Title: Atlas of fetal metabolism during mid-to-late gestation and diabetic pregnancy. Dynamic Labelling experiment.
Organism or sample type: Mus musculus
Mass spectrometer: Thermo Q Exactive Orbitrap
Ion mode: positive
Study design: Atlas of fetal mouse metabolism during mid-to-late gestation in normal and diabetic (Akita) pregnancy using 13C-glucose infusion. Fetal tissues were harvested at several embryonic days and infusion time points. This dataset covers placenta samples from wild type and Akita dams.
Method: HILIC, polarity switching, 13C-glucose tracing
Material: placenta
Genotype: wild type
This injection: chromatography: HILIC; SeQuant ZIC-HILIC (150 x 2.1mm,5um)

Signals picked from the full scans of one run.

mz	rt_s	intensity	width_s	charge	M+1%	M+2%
420.3178	929	6.4e3	690	-	-	-
553.3109	929	6.0e3	14	-	-	-
486.8379	932	1.6e5	40	1	6	12
212.0326	932	1.2e5	17	1	5	-
658.7736	932	1.1e5	30	1	7	-
592.8016	932	9.4e4	34	1	8	27
424.8635	932	9.4e4	37	1	6	-
318.8995	932	8.8e4	34	-	-	-
530.8277	932	8.3e4	30	1	7	-
402.8816	932	8.0e4	44	-	-	-
614.8098	932	7.6e4	30	1	9	-
636.7918	932	6.9e4	30	-	-	-
166.9748	932	6.3e4	21	-	-	-
592.8278	932	6.1e4	30	1	10	-
508.8460	932	5.9e4	30	-	-	-
541.8185	932	5.9e4	24	-	-	-
405.1987	932	4.5e4	184	1	22	-
698.7646	932	4.4e4	30	-	-	-
499.8275	932	4.1e4	24	-	-	-
252.9279	932	3.8e4	21	-	-	-
782.7740	932	3.7e4	30	-	-	-
316.1876	932	3.6e4	37	1	19	-
519.8382	932	3.5e4	21	-	-	-
296.9176	932	3.3e4	17	-	-	-
826.7381	932	3.0e4	24	-	-	-
486.8631	932	3.0e4	34	-	-	-
140.9713	932	2.9e4	70	-	-	-
667.7919	932	2.7e4	24	-	-	-
625.8010	932	2.4e4	21	-	-	-
358.8919	932	2.4e4	27	-	-	-
252.0247	932	2.3e4	21	-	-	-
760.7923	932	2.3e4	21	-	-	-
687.8008	932	2.2e4	21	-	-	-
906.7754	932	2.1e4	24	-	-	-
194.1148	932	2.0e4	17	-	-	-
751.7738	932	1.9e4	21	-	-	-
844.7746	932	1.9e4	21	-	-	-
420.8660	932	1.9e4	40	-	-	-
296.0509	932	1.8e4	130	-	-	-
738.8106	932	1.8e4	24	-	-	-
740.7840	932	1.7e4	21	-	-	-
634.8189	932	1.7e4	24	-	-	-
464.8822	932	1.6e4	27	-	-	-
870.7013	932	1.6e4	27	-	-	-
866.7589	932	1.6e4	21	-	-	-
477.8457	932	1.6e4	24	-	-	-
954.6848	932	1.6e4	27	-	-	-
835.7557	932	1.6e4	21	-	-	-
354.8944	932	1.5e4	37	-	-	-
771.7828	932	1.5e4	21	-	-	-
711.7553	932	1.5e4	21	-	-	-
888.7407	932	1.5e4	21	-	-	-
718.8018	932	1.4e4	27	-	-	-
793.7649	932	1.3e4	21	-	-	-
932.7016	932	1.3e4	24	-	-	-
581.8368	932	1.3e4	24	-	-	-
950.7390	932	1.2e4	21	-	-	-
700.7660	932	1.2e4	24	-	-	-
256.0584	932	1.1e4	21	-	-	-
632.8461	932	1.1e4	40	-	-	-
548.8638	932	1.0e4	30	-	-	-
855.7650	932	1.0e4	21	-	-	-
824.7653	932	1.0e4	21	-	-	-
910.7214	932	1.0e4	24	-	-	-
795.7375	932	9.7e3	14	-	-	-
466.8556	932	9.4e3	30	-	-	-
822.7402	932	8.8e3	21	-	-	-
542.3200	932	8.7e3	17	-	-	-
707.8097	932	8.7e3	17	-	-	-
375.1883	932	8.6e3	21	-	-	-
398.8845	932	8.3e3	30	-	-	-
791.7915	932	8.3e3	17	-	-	-
753.7458	932	8.3e3	21	-	-	-
990.7564	932	8.2e3	21	-	-	-
886.7643	932	8.0e3	14	-	-	-
968.7739	932	7.8e3	27	-	-	-
144.9928	932	7.6e3	53	-	-	-
657.3021	932	7.3e3	14	-	-	-
817.7180	932	7.2e3	17	-	-	-
908.7463	932	6.9e3	17	-	-	-
162.9532	932	6.5e3	60	-	-	-
939.7475	932	6.3e3	14	-	-	-
208.9383	936	5.8e4	21	-	-	-
698.7918	936	5.5e4	24	-	-	-
764.7372	936	4.6e4	27	1	15	-
720.7740	936	4.6e4	27	1	13	-
676.8101	936	4.0e4	30	1	14	-
804.7571	936	3.8e4	24	-	-	-
314.9021	936	3.6e4	34	-	-	-
570.8459	936	3.6e4	30	-	-	-
605.7913	936	3.5e4	24	-	-	-
656.8016	936	2.9e4	21	-	-	-
561.8279	936	2.8e4	24	-	-	-
654.8280	936	2.5e4	30	-	-	-
709.7834	936	1.9e4	21	-	-	-
645.8103	936	1.6e4	24	-	-	-
572.8023	936	1.4e4	21	-	-	-
813.7746	936	1.4e4	24	-	-	-
716.8284	936	1.2e4	27	-	-	-
815.7466	936	1.2e4	21	-	-	-
837.7268	936	1.1e4	17	-	-	-
848.7202	936	1.1e4	24	-	-	-
689.7737	936	1.1e4	20	-	-	-
800.8099	936	9.3e3	24	-	-	-
447.3470	936	9.0e3	21	-	-	-
919.7377	936	8.7e3	20	-	-	-
234.9053	936	8.6e3	20	-	-	-
884.7921	936	8.1e3	34	-	-	-
897.7559	936	7.7e3	17	-	-	-
216.0660	936	6.3e3	194	-	-	-
128.9693	936	4.8e3	14	-	-	-
875.7731	936	4.7e3	14	-	-	-
250.1775	939	6.3e3	34	-	-	-
551.8118	939	4.3e3	21	-	-	-
123.9643	939	4.1e3	34	-	-	-
88.0761	943	1.1e5	125	1	6	-
84.9117	943	8.5e4	17	-	-	-
86.9091	943	3.6e4	17	-	-	-
228.0062	943	1.5e4	34	-	-	-
295.9985	943	1.2e4	14	-	-	-
182.9487	943	7.0e3	28	-	-	-
527.8238	943	5.8e3	27	-	-	-
152.0704	943	4.4e3	27	-	-	-
290.8835	946	1.7e5	11	-	-	-
250.8912	946	1.6e5	14	-	-	-
356.8551	946	1.1e5	11	-	-	-
396.8477	946	7.9e4	11	-	-	-
462.8192	946	5.9e4	11	-	-	-
184.9197	946	5.3e4	14	-	-	-
146.9254	946	4.3e4	17	-	-	-
143.0814	946	4.4e3	17	-	-	-
322.8313	950	8.9e4	10	-	-	-
200.8936	950	5.5e4	10	-	-	-
476.7175	953	2.1e4	13	-	-	-
520.7069	953	1.8e4	27	-	-	-
422.7489	953	1.5e4	10	-	-	-
544.7510	953	1.1e4	27	-	-	-
80.9543	953	6.4e3	30	-	-	-
164.8975	953	5.5e3	27	-	-	-
298.8128	956	1.5e5	27	-	-	-
78.9562	956	7.1e4	31	-	-	-
354.7791	956	6.6e4	27	-	-	-
436.7248	956	4.6e4	24	-	-	-
300.8108	956	4.3e4	27	-	-	-
210.0889	956	9.1e3	24	-	-	-
700.6340	956	8.7e3	17	-	-	-
160.8941	956	7.5e3	24	-	-	-
351.1307	956	6.9e3	44	-	-	-
676.5907	956	6.2e3	17	-	-	-
587.6574	956	4.9e3	17	-	-	-
266.1509	956	4.5e3	17	-	-	-
81.0259	956	4.4e3	41	-	-	-
138.0912	956	3.8e3	112	-	-	-
232.8413	960	1.6e5	17	-	-	-
370.7530	960	9.2e4	17	-	-	-
198.9225	960	8.9e4	24	-	-	-
316.7848	960	8.8e4	17	-	-	-
216.8675	960	8.1e4	27	-	-	-
138.9193	960	7.2e4	30	-	-	-
180.8712	960	5.8e4	17	-	-	-
414.7427	960	4.9e4	17	-	-	-
276.8310	960	4.9e4	17	-	-	-
234.8393	960	4.5e4	17	-	-	-
372.7511	960	4.2e4	17	-	-	-
421.1723	960	4.1e4	44	1	22	-
452.6987	960	4.1e4	17	-	-	-
332.1614	960	4.0e4	30	1	19	-
514.6990	960	3.3e4	17	-	-	-
376.7868	960	2.9e4	17	-	-	-
552.6547	960	2.6e4	17	-	-	-
574.6368	960	2.3e4	20	-	-	-
614.6537	960	2.3e4	17	-	-	-
416.7408	960	2.0e4	17	-	-	-
492.6908	960	2.0e4	20	-	-	-
218.8657	960	2.0e4	27	-	-	-
590.6106	960	1.9e4	17	-	-	-
652.6104	960	1.8e4	17	-	-	-
560.7246	960	1.7e4	24	-	-	-
676.6546	960	1.6e4	14	-	-	-
508.6648	960	1.6e4	17	-	-	-
554.6522	960	1.5e4	14	1	46	44
476.7429	960	1.5e4	17	-	-	-
576.6350	960	1.4e4	20	-	-	-
598.6803	960	1.4e4	20	-	-	-
714.6099	960	1.4e4	14	-	-	-
200.9208	960	1.3e4	24	-	-	-
736.5929	960	1.3e4	17	-	-	-
538.6789	960	1.3e4	20	-	-	-
698.6366	960	1.3e4	20	-	-	-
98.9262	960	1.2e4	17	-	-	-
318.7827	960	1.2e4	14	-	-	-
288.0061	960	1.2e4	24	-	-	-
278.8292	960	1.2e4	17	-	-	-
798.5924	960	1.2e4	20	-	-	-
674.5923	960	1.2e4	17	-	-	-
616.6527	960	1.1e4	14	-	-	-
814.5674	960	1.1e4	14	-	-	-
140.9174	960	1.1e4	34	-	-	-
738.5904	960	1.1e4	17	-	-	-
836.5481	960	9.9e3	17	-	-	-
545.6669	960	9.9e3	14	-	-	-
172.9191	960	9.8e3	24	-	-	-
638.6348	960	9.8e3	17	-	-	-
510.6625	960	9.7e3	14	-	-	-
260.8571	960	9.6e3	27	-	-	-
760.6365	960	9.4e3	20	-	-	-
378.7847	960	9.2e3	17	-	-	-
776.6108	960	9.1e3	14	-	-	-
500.7228	960	8.9e3	20	-	-	-
800.5918	960	8.6e3	17	-	-	-
774.5482	960	8.0e3	27	-	-	-
776.5455	960	6.8e3	14	-	-	-
638.6980	960	6.5e3	17	-	-	-
630.6017	960	6.5e3	14	-	-	-
692.5624	960	6.4e3	14	-	-	-
351.0983	960	6.1e3	20	-	-	-
898.5479	960	6.0e3	17	-	-	-
156.0420	960	5.1e3	30	-	-	-
254.0441	960	4.1e3	17	-	-	-
576.6992	963	2.9e4	17	-	-	-
536.6810	963	2.3e4	20	-	-	-
160.9667	963	2.3e4	27	-	-	-
498.7249	963	2.2e4	20	-	-	-
176.8835	963	2.1e4	17	-	-	-
454.6968	963	2.0e4	17	-	-	-
438.7229	963	1.7e4	20	-	-	-
232.0400	963	1.6e4	34	-	-	-
636.6368	963	1.5e4	20	-	-	-
516.6969	963	1.5e4	17	-	-	-
277.0942	963	1.4e4	34	-	-	-
592.6083	963	1.3e4	14	-	-	-
578.6967	963	1.3e4	17	-	-	-
654.6094	963	1.2e4	17	-	-	-
752.5667	963	1.2e4	14	-	-	-
816.5651	963	1.0e4	14	-	-	-
660.6805	963	1.0e4	20	-	-	-
712.5478	963	9.7e3	17	-	-	-
391.1619	963	9.6e3	27	-	-	-
716.6090	963	8.8e3	14	-	-	-
176.8649	963	7.8e3	20	-	-	-
250.0636	963	7.8e3	17	-	-	-
562.7233	963	7.8e3	20	-	-	-
374.7491	963	7.5e3	14	-	-	-
600.6788	963	7.4e3	17	-	-	-
518.6994	963	6.7e3	17	-	-	-
299.9465	963	6.3e3	20	-	-	-
936.5023	963	5.6e3	14	-	-	-
595.6439	963	5.5e3	14	-	-	-
163.0388	963	3.6e3	57	-	-	-
116.1071	963	3.2e3	30	-	-	-
398.7690	966	2.5e4	27	-	-	-
356.7771	966	2.3e4	27	-	-	-
494.6889	966	1.2e4	20	-	-	-
460.7686	966	8.1e3	20	-	-	-
614.6260	966	6.8e3	20	-	-	-
838.5462	966	6.4e3	17	-	-	-
360.8128	966	6.1e3	20	-	-	-
698.5714	966	5.4e3	20	-	-	-
760.5709	966	4.5e3	20	-	-	-
662.6786	966	4.4e3	20	-	-	-
622.7247	966	4.3e3	20	-	-	-
558.6628	970	2.5e4	27	-	-	-
400.7668	970	9.9e3	20	-	-	-
582.7062	970	9.4e3	27	-	-	-
112.1080	970	7.7e3	41	-	-	-
660.6153	970	4.3e3	20	-	-	-
110.0967	970	4.0e3	71	-	-	-
302.8089	970	3.9e3	20	-	-	-
282.8389	973	1.1e5	13	-	-	-
338.8052	973	6.6e4	17	-	-	-
420.7507	973	3.6e4	17	-	-	-
404.7768	973	3.4e4	13	-	-	-
284.8369	973	2.5e4	13	-	-	-
542.6888	973	2.3e4	10	-	-	-
460.7430	973	2.0e4	10	-	-	-
340.8032	973	1.7e4	13	-	-	-
382.7949	973	1.7e4	13	-	-	-
482.7509	973	1.6e4	13	-	-	-
664.6269	973	8.2e3	27	-	-	-
484.7488	973	5.4e3	27	-	-	-
266.8650	976	1.1e5	17	-	-	-
322.8313	976	8.0e4	13	-	-	-
200.8936	976	5.4e4	17	-	-	-
388.8029	976	4.6e4	13	-	-	-
324.8293	976	1.6e4	13	-	-	-
268.8631	976	1.5e4	13	-	-	-
156.9453	976	7.2e3	30	-	-	-
182.9487	976	3.9e3	37	-	-	-
209.0596	976	3.7e3	61	-	-	-
88.0220	976	2.9e3	24	-	-	-
306.8574	980	7.6e4	13	-	-	-
372.8290	980	4.7e4	13	-	-	-
412.8212	980	2.8e4	13	-	-	-
478.7929	980	2.0e4	13	-	-	-
196.9379	980	1.0e4	24	-	-	-
308.8555	980	9.0e3	13	-	-	-
312.0245	980	5.3e3	13	-	-	-
129.0910	980	3.2e3	102	-	-	-
250.8912	983	1.3e5	27	-	-	-
290.8835	983	9.3e4	24	-	-	-
356.8551	983	5.6e4	24	-	-	-
184.9197	983	5.1e4	24	-	-	-
396.8477	983	3.4e4	27	-	-	-
334.8731	983	1.1e4	17	-	-	-
252.8893	983	8.6e3	31	-	-	-
440.8373	983	8.5e3	17	-	-	-
242.8780	983	8.1e3	37	-	-	-
224.9118	983	6.9e3	24	-	-	-
202.8855	983	6.8e3	24	-	-	-
180.9038	983	6.3e3	24	-	-	-
404.8243	983	5.0e3	27	-	-	-
316.8705	983	4.8e3	41	-	-	-
546.8005	983	3.9e3	34	-	-	-
140.1068	983	3.6e3	27	-	-	-
146.1174	983	3.5e3	34	-	-	-
286.2734	983	3.4e3	81	-	-	-
87.0445	983	3.1e3	37	-	-	-
462.8191	987	2.1e4	27	-	-	-
502.8110	987	1.1e4	24	-	-	-
568.7829	987	1.1e4	31	-	-	-
128.9576	987	5.4e3	95	-	-	-
282.8703	987	4.1e3	20	-	-	-
173.0919	987	3.8e3	105	-	-	-
90.0554	987	3.5e3	27	-	-	-
155.1177	987	2.9e3	55	-	-	-
552.8095	990	1.2e4	48	-	-	-
388.8504	990	6.3e3	95	-	-	-
608.7746	990	5.0e3	27	-	-	-
184.0730	990	4.3e3	88	-	-	-
524.8188	990	4.2e3	31	-	-	-
168.1382	990	3.2e3	41	-	-	-
151.0865	990	3.1e3	41	-	-	-
340.8813	993	7.7e4	61	-	-	-
446.8453	993	2.9e4	58	-	-	-
318.8994	993	1.4e4	65	-	-	-
402.8814	993	1.1e4	61	-	-	-
208.9387	993	1.1e4	65	-	-	-
286.9276	993	7.0e3	71	-	-	-
508.8454	993	4.9e3	44	-	-	-
467.9860	993	4.8e3	78	-	-	-
592.8010	993	4.5e3	44	-	-	-
140.0704	993	3.9e3	279	-	-	-
570.8449	993	3.3e3	34	-	-	-
96.0448	993	3.2e3	105	-	-	-
141.0657	993	3.1e3	31	-	-	-
274.9097	997	1.6e5	68	-	-	-
168.9459	997	8.8e4	99	-	-	-
380.8736	997	4.3e4	55	-	-	-
296.0509	997	1.5e4	159	-	-	-
357.9886	997	1.2e4	95	-	-	-
362.0223	997	1.1e4	95	-	-	-
314.9023	997	5.8e3	68	-	-	-
252.9278	997	5.0e3	41	-	-	-
592.8266	997	4.2e3	21	-	-	-
296.9176	997	4.1e3	51	-	-	-
658.7714	997	4.0e3	44	-	-	-
594.7732	997	3.9e3	38	-	-	-
288.8961	997	3.9e3	55	-	-	-
494.8135	997	3.8e3	31	-	-	-
130.1226	997	3.2e3	20	-	-	-
412.8686	997	3.2e3	24	-	-	-
486.8378	1000	1.4e4	48	-	-	-
322.8785	1000	1.1e4	149	-	-	-
424.8630	1000	1.0e4	65	-	-	-
317.9964	1000	1.0e4	109	-	-	-
79.0241	1000	9.2e3	71	-	-	-
422.8380	1000	7.8e3	112	-	-	-
128.9585	1000	7.7e3	99	-	-	-
112.1163	1000	6.6e3	27	-	-	-
528.8279	1000	4.4e3	142	-	-	-
83.0860	1000	3.0e3	85	-	-	-
423.9599	1004	6.2e3	99	-	-	-
488.8092	1004	6.0e3	139	-	-	-
530.8268	1004	5.4e3	41	-	-	-
162.9532	1004	4.9e3	136	-	-	-
262.9121	1004	4.9e3	95	-	-	-
240.9179	1004	4.9e3	142	-	-	-
566.7855	1004	4.4e3	95	-	-	-
486.8634	1004	4.2e3	24	-	-	-
113.1090	1004	3.9e3	34	-	-	-
463.9529	1004	3.1e3	20	-	-	-
261.1589	1004	2.9e3	41	-	-	-
186.9118	1007	1.7e4	112	-	-	-
226.9040	1007	1.4e4	82	-	-	-
130.9577	1007	9.2e3	89	-	-	-
146.0810	1007	6.4e3	136	-	-	-
140.9589	1007	5.6e3	304	-	-	-
171.1012	1007	3.8e3	31	-	-	-
96.0893	1007	3.8e3	34	-	-	-
92.0710	1007	3.1e3	99	-	-	-
93.0703	1007	2.6e3	24	-	-	-
180.9638	1010	2.6e4	222	-	-	-
129.9568	1010	1.1e4	109	-	-	-
398.8393	1010	5.4e3	48	-	-	-
172.1693	1010	3.6e3	92	-	-	-
152.0704	1010	3.3e3	34	-	-	-
186.1852	1010	2.7e3	20	-	-	-
402.0146	1014	5.1e3	99	-	-	-
132.1019	1014	3.9e3	112	-	-	-
280.2629	1014	3.4e3	112	-	-	-
